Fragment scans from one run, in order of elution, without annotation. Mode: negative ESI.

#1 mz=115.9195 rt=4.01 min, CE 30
78.9583|10, 89.0133|64, 99.9248|19, 115.9195|100

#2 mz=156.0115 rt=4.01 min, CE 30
78.9720|2, 79.9798|2, 90.0955|1, 92.0493|40, 129.0445|2, 156.0116|100

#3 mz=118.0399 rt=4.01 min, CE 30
91.0289|39, 92.0512|9, 100.9246|11, 108.9131|9, 118.0397|100

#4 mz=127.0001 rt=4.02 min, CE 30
77.5655|99, 111.9065|100

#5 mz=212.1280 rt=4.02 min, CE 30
92.0494|29, 134.0266|5, 136.0428|22, 141.0004|31, 146.0966|46, 148.1122|100, 156.0114|19

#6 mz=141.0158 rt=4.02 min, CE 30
86.7509|48, 141.0196|100

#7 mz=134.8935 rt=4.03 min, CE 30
99.9242|1, 119.1337|1, 134.8936|100

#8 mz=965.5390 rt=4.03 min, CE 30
78.9578|15, 96.9682|4, 152.9948|14, 188.1294|1, 191.0209|1, 217.9618|2, 223.0009|8, 241.0117|30, 251.1714|1, 255.2333|2, 259.0221|2, 259.2421|2, 281.2485|46, 297.0389|2, 303.2328|27, 315.0480|2, 417.2421|7, 579.2961|10, 597.3015|1, 601.2781|2, 883.5364|100, 883.7098|2

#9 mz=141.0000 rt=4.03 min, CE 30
98.2373|82, 114.0088|100

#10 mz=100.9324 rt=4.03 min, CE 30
95.9790|1, 100.9323|100

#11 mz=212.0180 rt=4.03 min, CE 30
92.0493|25, 136.0428|21, 141.0003|28, 146.0965|45, 148.1122|100, 156.0117|20

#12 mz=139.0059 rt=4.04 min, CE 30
96.9589|100, 139.0061|33

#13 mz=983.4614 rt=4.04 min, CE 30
78.9577|39, 99.9246|4, 115.9196|7, 116.9270|28, 142.9424|4, 152.9941|4, 164.9038|4, 179.8911|33, 180.8993|18, 196.8944|26, 236.9266|5, 281.2489|23, 303.2339|6, 324.9416|5, 461.1413|7, 483.1281|6, 501.1663|5, 663.2299|6, 804.4002|5, 947.4357|17, 965.4512|38, 983.4604|100

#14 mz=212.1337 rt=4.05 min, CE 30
92.0493|25, 136.0427|20, 141.0004|28, 146.0965|47, 148.1122|100, 156.0117|21

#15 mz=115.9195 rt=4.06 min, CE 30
88.9957|16, 89.0132|100, 99.9243|20, 115.9195|95

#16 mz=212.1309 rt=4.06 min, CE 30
92.0493|28, 134.0267|5, 136.0428|24, 141.0004|29, 146.0964|51, 148.1121|100, 156.0115|20

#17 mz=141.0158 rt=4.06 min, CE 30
102.4854|66, 117.7779|61, 123.3472|85, 126.8686|77, 129.2446|73, 141.0196|100

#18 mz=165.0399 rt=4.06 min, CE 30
74.9894|3, 91.0212|2, 92.9999|3, 149.0086|100, 165.0400|31

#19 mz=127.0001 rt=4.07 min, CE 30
73.2566|92, 79.4071|100, 86.6687|100

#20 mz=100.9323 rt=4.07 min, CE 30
70.8999|1, 100.9324|100

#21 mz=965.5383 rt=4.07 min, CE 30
78.9577|16, 96.9685|4, 152.9830|3, 152.9940|15, 223.0010|6, 241.0117|37, 241.9340|2, 259.2436|2, 281.2488|44, 281.2804|3, 297.0391|3, 303.2332|29, 304.2446|3, 315.0508|2, 330.9702|2, 417.2431|10, 579.2947|11, 597.2957|2, 708.9937|2, 756.7186|2, 863.9370|2, 883.5370|100

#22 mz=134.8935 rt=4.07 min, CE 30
91.9403|1, 99.9247|2, 104.0416|1, 134.8935|100

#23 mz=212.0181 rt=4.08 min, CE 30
92.0493|28, 134.0270|5, 136.0427|21, 141.0006|28, 146.0964|42, 148.1121|100, 156.0115|20

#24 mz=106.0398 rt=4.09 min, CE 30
74.9906|3, 83.3522|3, 86.8238|3, 106.0399|100

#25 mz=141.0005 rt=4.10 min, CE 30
124.9024|100

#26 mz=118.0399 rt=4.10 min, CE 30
83.9695|7, 91.0291|56, 100.9248|18, 104.9754|9, 118.0401|100

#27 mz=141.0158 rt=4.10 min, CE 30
78.5225|15, 114.0086|21, 141.0197|100

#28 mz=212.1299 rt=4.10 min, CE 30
92.0494|25, 136.0428|22, 141.0004|26, 146.0965|42, 148.1122|100, 156.0114|18

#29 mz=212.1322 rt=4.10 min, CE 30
92.0493|26, 136.0428|18, 141.0005|27, 146.0967|45, 148.1122|100, 156.0115|19

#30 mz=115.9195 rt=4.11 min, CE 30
89.0133|57, 99.9245|13, 115.9194|100

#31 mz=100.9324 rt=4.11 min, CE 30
95.8682|1, 100.9324|100

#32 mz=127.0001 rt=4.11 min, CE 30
70.8251|100

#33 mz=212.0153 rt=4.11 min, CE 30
92.0492|27, 134.0271|6, 136.0426|21, 141.0005|32, 146.0965|42, 148.1122|100, 156.0115|20, 212.0119|7

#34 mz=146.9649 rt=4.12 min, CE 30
138.2115|100

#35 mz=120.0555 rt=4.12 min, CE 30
111.0749|4, 113.7423|4, 120.0556|100

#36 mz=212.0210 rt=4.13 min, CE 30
92.0494|27, 134.0269|5, 136.0427|21, 141.0005|33, 146.0967|46, 148.1122|100, 156.0117|22, 212.0250|10

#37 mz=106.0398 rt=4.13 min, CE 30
77.9429|3, 85.7617|3, 106.0399|100

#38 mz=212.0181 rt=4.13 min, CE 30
92.0494|28, 136.0425|19, 141.0005|27, 146.0965|40, 148.1122|100, 156.0117|17

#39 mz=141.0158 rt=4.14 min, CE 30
76.7207|40, 82.7654|43, 114.0072|44, 126.4621|43, 141.0196|100

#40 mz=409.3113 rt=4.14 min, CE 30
102.3250|1, 391.2343|2, 409.3114|100

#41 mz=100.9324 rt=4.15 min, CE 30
95.1530|1, 100.9323|100

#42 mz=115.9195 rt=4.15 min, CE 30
89.0134|55, 99.9245|11, 115.9195|100

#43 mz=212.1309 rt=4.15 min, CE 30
92.0493|29, 134.0272|6, 136.0427|21, 141.0004|32, 146.0965|46, 148.1122|100, 156.0114|23

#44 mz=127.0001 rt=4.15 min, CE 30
80.5081|100, 88.5994|94, 113.0455|97

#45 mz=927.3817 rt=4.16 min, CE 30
314.1693|2, 329.1913|100, 329.2833|1, 555.1719|5

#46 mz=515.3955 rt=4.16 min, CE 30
98.3760|50, 142.1450|47, 183.4530|51, 213.3397|49, 231.2856|50, 242.5385|57, 304.2445|100

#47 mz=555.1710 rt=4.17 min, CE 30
78.9578|28, 133.0048|1, 163.0157|18, 214.7999|1, 224.9724|1, 329.1927|2, 475.2054|1, 540.1509|1, 555.1713|100

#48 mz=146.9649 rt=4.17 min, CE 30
78.1896|100, 107.9774|88, 113.3093|91, 130.1125|93

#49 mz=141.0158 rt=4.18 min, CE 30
141.0195|100, 141.0446|73

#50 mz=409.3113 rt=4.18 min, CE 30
102.3249|1, 391.2328|1, 409.3113|100

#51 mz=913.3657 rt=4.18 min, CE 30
77.0450|1, 78.9578|17, 163.0161|12, 304.2342|2, 304.2670|2, 329.1917|40, 454.0259|1, 555.1708|100, 708.2964|2, 900.2699|2

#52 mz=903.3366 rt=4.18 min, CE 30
143.0781|6, 234.2265|6, 329.1918|100, 404.1518|5, 551.7785|6, 609.0833|6, 645.6094|6

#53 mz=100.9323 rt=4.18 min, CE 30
99.9246|81, 100.9324|100

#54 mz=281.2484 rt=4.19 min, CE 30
149.0101|1, 281.2486|100

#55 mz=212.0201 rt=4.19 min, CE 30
92.0494|30, 136.0428|18, 141.0004|29, 146.0965|43, 148.1122|100, 156.0116|20

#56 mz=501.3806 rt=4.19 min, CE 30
111.1330|90, 137.8900|78, 315.3280|83, 395.8116|90, 455.8088|100

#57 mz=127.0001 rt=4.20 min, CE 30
72.3626|93, 85.7032|100, 115.5539|99

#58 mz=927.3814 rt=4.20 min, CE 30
314.1678|2, 329.1911|100, 555.1717|5

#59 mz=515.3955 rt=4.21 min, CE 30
146.9841|14, 212.8073|93, 212.8337|100, 244.7471|14, 304.2557|29, 488.3624|14

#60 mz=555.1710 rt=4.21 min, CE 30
78.9577|27, 86.9544|1, 163.0158|17, 329.1923|1, 364.2166|1, 372.1227|1, 555.1710|100

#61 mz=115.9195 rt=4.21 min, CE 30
89.0134|43, 99.9246|13, 115.9194|100

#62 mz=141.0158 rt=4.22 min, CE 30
104.0681|41, 105.9312|41, 114.0091|53, 141.0194|100

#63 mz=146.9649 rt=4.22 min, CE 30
80.9061|100, 86.3275|97

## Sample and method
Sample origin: Homo sapiens
MS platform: Thermo Q Exactive HF hybrid Orbitrap
This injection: time: 6 days; genotype: HADHA knockout; material: iPSC-derived cardiomyocytes; mass range: lowmz; treatment: fatty acid supplementation; method: reversed phase C18, negative mode
Project: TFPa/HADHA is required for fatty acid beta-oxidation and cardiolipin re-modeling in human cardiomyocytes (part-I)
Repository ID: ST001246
